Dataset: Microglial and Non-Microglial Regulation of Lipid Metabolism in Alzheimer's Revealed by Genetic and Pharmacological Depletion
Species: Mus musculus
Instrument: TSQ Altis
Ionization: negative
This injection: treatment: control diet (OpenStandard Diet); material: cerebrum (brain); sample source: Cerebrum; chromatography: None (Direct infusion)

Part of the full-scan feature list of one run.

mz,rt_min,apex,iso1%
924.7,0.03,8.6e4,-
913.4,0.05,8.1e4,-
895.2,0.05,6.8e4,-
729.8,0.05,6.7e4,-
797.3,0.05,6.6e4,-
925.3,0.05,4.7e4,-
956.5,0.05,4.4e4,-
835.3,0.07,1.1e5,-
636.9,0.07,9.5e4,-
658.1,0.07,8.1e4,-
960.4,0.07,7.2e4,62
973.4,0.07,3.5e4,-
680.4,0.08,9.4e4,-
848.7,0.08,6.5e4,-
892.0,0.08,6.2e4,-
613.3,0.08,5.8e4,-
649.9,0.08,5.2e4,-
677.6,0.08,5.0e4,-
788.7,0.09,8.8e4,-
753.3,0.09,8.6e4,-
913.0,0.09,6.9e4,-
914.7,0.09,6.1e4,-
972.0,0.09,6.1e4,-
826.4,0.09,5.7e4,-
899.6,0.09,5.5e4,-
816.0,0.09,5.2e4,-
965.7,0.09,4.3e4,-
947.8,0.11,7.2e4,-
740.7,0.11,6.9e4,-
651.6,0.11,6.4e4,-
784.1,0.11,5.9e4,-
802.9,0.11,5.4e4,-
828.0,0.11,5.2e4,-
947.0,0.11,5.0e4,-
925.7,0.11,4.7e4,-
862.7,0.12,9.5e4,-
811.1,0.12,7.2e4,-
718.9,0.12,6.6e4,-
751.8,0.13,8.6e4,-
944.4,0.13,7.3e4,67
846.2,0.13,6.5e4,-
667.4,0.13,6.3e4,-
853.2,0.13,5.2e4,-
871.1,0.13,5.1e4,-
924.3,0.13,4.3e4,-
707.3,0.15,8.7e4,-
786.9,0.15,7.9e4,74
719.9,0.15,7.9e4,-
894.6,0.15,7.6e4,57
847.6,0.15,7.4e4,-
734.1,0.15,7.2e4,-
662.8,0.15,6.9e4,-
760.3,0.15,6.9e4,-
920.8,0.15,6.4e4,-
830.3,0.15,6.3e4,-
755.9,0.15,6.2e4,-
781.4,0.15,6.2e4,-
946.1,0.15,6.1e4,-
609.3,0.15,6.0e4,-
873.8,0.15,6.0e4,-
737.3,0.15,5.4e4,-
809.0,0.15,5.1e4,-
984.0,0.15,4.5e4,-
920.0,0.15,4.4e4,-
603.4,0.15,3.9e4,-
626.5,0.16,8.0e4,-
662.1,0.16,7.7e4,-
896.9,0.16,7.3e4,-
655.8,0.16,7.1e4,-
858.8,0.16,7.0e4,-
786.1,0.16,6.9e4,-
642.1,0.16,6.6e4,-
854.4,0.16,6.5e4,-
916.3,0.16,5.8e4,-
964.3,0.16,5.8e4,-
976.9,0.16,5.7e4,-
971.0,0.16,5.4e4,-
638.9,0.16,5.1e4,-
909.0,0.16,5.1e4,-
881.0,0.16,4.9e4,-
936.2,0.16,4.7e4,-
793.1,0.16,4.3e4,-
661.3,0.17,9.7e4,-
778.3,0.17,8.9e4,-
712.8,0.17,8.1e4,-
693.8,0.17,7.8e4,-
814.6,0.17,7.0e4,-
650.9,0.17,7.0e4,-
823.8,0.17,6.5e4,-
839.5,0.17,6.3e4,-
961.6,0.17,6.1e4,93
959.9,0.17,6.0e4,-
980.0,0.17,6.0e4,-
831.2,0.17,5.6e4,-
915.4,0.17,5.6e4,-
851.5,0.17,5.3e4,-
833.1,0.17,5.3e4,-
804.1,0.17,5.3e4,-
801.0,0.17,5.2e4,-
901.5,0.17,4.8e4,-
990.7,0.17,4.1e4,-
906.3,0.17,3.9e4,-
933.9,0.17,3.7e4,-
746.0,0.19,9.2e4,68
756.9,0.19,8.2e4,-
668.8,0.19,7.4e4,-
711.7,0.19,7.0e4,-
652.2,0.19,6.9e4,-
931.4,0.19,6.4e4,-
983.1,0.19,6.2e4,-
620.4,0.19,6.1e4,-
837.3,0.19,5.9e4,-
865.6,0.19,5.8e4,-
937.2,0.19,5.8e4,-
995.3,0.19,5.6e4,-
990.1,0.19,5.5e4,-
647.4,0.19,5.4e4,-
969.2,0.19,5.4e4,-
973.7,0.19,5.3e4,-
941.6,0.19,5.2e4,-
859.4,0.19,4.9e4,-
839.2,0.19,4.7e4,-
710.0,0.20,8.2e4,-
605.0,0.20,8.0e4,-
719.5,0.20,7.6e4,-
705.6,0.20,7.5e4,-
853.8,0.20,7.4e4,-
749.1,0.20,7.4e4,-
805.5,0.20,6.2e4,-
976.1,0.20,5.3e4,-
843.5,0.20,5.3e4,-
780.1,0.20,5.3e4,-
991.9,0.20,5.1e4,-
794.0,0.20,4.8e4,-
703.1,0.21,7.2e4,-
813.4,0.21,6.3e4,-
874.8,0.21,6.0e4,-
712.3,0.21,5.9e4,-
904.5,0.21,5.8e4,-
619.3,0.21,5.6e4,-
930.5,0.21,5.2e4,-
878.9,0.21,4.9e4,-
907.0,0.21,4.4e4,-
940.5,0.21,4.4e4,-
959.0,0.21,4.2e4,-
921.7,0.23,6.8e4,-
966.3,0.23,6.5e4,-
734.7,0.23,6.2e4,-
831.6,0.23,5.6e4,-
874.3,0.23,5.4e4,-
942.3,0.23,5.3e4,-
827.8,0.23,5.2e4,-
844.2,0.23,4.5e4,-
932.3,0.23,3.6e4,-
667.6,0.24,7.2e4,-
654.8,0.24,6.6e4,-
946.5,0.24,6.3e4,-
645.4,0.24,6.0e4,-
671.5,0.24,6.0e4,-
869.3,0.24,5.9e4,-
640.2,0.24,5.5e4,-
938.5,0.24,4.9e4,-
879.9,0.24,4.8e4,-
887.8,0.24,4.5e4,-
962.0,0.24,3.9e4,-
601.2,0.25,7.7e4,-
781.1,0.25,7.2e4,-
761.1,0.25,6.5e4,-
861.3,0.25,6.1e4,-
759.4,0.25,6.0e4,-
676.3,0.25,6.0e4,-
901.0,0.25,5.9e4,-
928.8,0.25,5.3e4,-
994.0,0.25,5.2e4,-
814.3,0.25,4.6e4,-
724.1,0.25,4.4e4,-
618.8,0.27,9.5e4,-
629.8,0.27,9.4e4,-
693.3,0.27,8.5e4,-
849.6,0.27,8.0e4,-
845.5,0.27,7.3e4,-
624.9,0.27,7.1e4,-
627.5,0.27,6.9e4,-
973.4,0.27,6.2e4,77
740.2,0.27,5.8e4,-
952.8,0.27,5.0e4,-
951.9,0.27,4.4e4,-
915.0,0.27,4.1e4,-
989.4,0.27,4.0e4,-
936.4,0.27,4.0e4,-
793.5,0.28,9.2e4,-
646.0,0.28,8.8e4,-
726.0,0.28,8.7e4,-
621.5,0.28,8.1e4,-
673.4,0.28,8.1e4,-
646.9,0.28,8.0e4,-
738.4,0.28,7.6e4,-
773.5,0.28,7.3e4,-
625.2,0.28,6.4e4,-
755.0,0.28,6.4e4,-
